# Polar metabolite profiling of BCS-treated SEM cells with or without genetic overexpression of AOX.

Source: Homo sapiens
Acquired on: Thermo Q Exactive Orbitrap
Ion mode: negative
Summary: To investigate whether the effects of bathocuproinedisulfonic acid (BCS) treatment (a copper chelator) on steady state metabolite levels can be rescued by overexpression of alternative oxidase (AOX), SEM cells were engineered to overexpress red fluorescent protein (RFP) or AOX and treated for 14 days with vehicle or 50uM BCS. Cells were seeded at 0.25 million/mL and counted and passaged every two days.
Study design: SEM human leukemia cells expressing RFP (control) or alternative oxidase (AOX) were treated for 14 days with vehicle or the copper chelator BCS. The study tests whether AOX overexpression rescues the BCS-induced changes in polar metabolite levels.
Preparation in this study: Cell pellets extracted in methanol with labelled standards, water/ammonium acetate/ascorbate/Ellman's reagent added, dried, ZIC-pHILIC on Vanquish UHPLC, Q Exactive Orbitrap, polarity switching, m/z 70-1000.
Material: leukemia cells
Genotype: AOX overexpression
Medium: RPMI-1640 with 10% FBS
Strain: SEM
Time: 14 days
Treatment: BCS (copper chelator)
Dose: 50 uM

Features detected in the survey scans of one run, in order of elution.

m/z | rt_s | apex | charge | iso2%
225.150 | 578 | 6.0e4 | - | -
172.061 | 578 | 5.5e4 | - | -
197.996 | 579 | 1.2e5 | - | -
184.002 | 579 | 8.0e4 | - | -
117.056 | 579 | 7.1e4 | - | -
100.012 | 579 | 6.1e4 | - | -
409.099 | 579 | 5.7e4 | - | -
146.040 | 581 | 3.4e5 | - | -
174.964 | 581 | 2.1e5 | - | -
146.054 | 581 | 1.4e5 | - | -
279.939 | 581 | 8.9e4 | - | -
174.013 | 581 | 7.1e4 | - | -
466.988 | 581 | 6.9e4 | - | -
148.994 | 581 | 5.4e4 | - | -
435.078 | 582 | 5.9e5 | - | -
329.112 | 582 | 2.3e5 | 1 | -
114.020 | 582 | 1.8e5 | - | -
350.073 | 582 | 1.6e5 | - | -
229.959 | 582 | 1.1e5 | - | -
185.969 | 582 | 9.8e4 | - | -
144.111 | 582 | 9.1e4 | - | -
351.094 | 582 | 8.8e4 | - | -
176.045 | 582 | 8.7e4 | - | -
568.130 | 582 | 7.6e4 | - | -
159.030 | 582 | 6.8e4 | - | -
112.040 | 582 | 6.8e4 | - | -
337.041 | 582 | 6.3e4 | - | -
197.913 | 582 | 5.5e4 | - | -
688.214 | 582 | 5.3e4 | - | -
130.051 | 584 | 4.2e5 | - | -
136.040 | 584 | 2.4e5 | - | -
436.082 | 584 | 1.3e5 | - | -
320.063 | 584 | 1.1e5 | - | -
156.030 | 584 | 8.1e4 | - | -
198.061 | 584 | 6.4e4 | - | -
193.008 | 584 | 5.8e4 | - | -
173.046 | 584 | 5.3e4 | - | -
220.147 | 584 | 5.1e4 | - | -
337.094 | 585 | 8.0e4 | - | -
154.027 | 585 | 6.7e5 | - | -
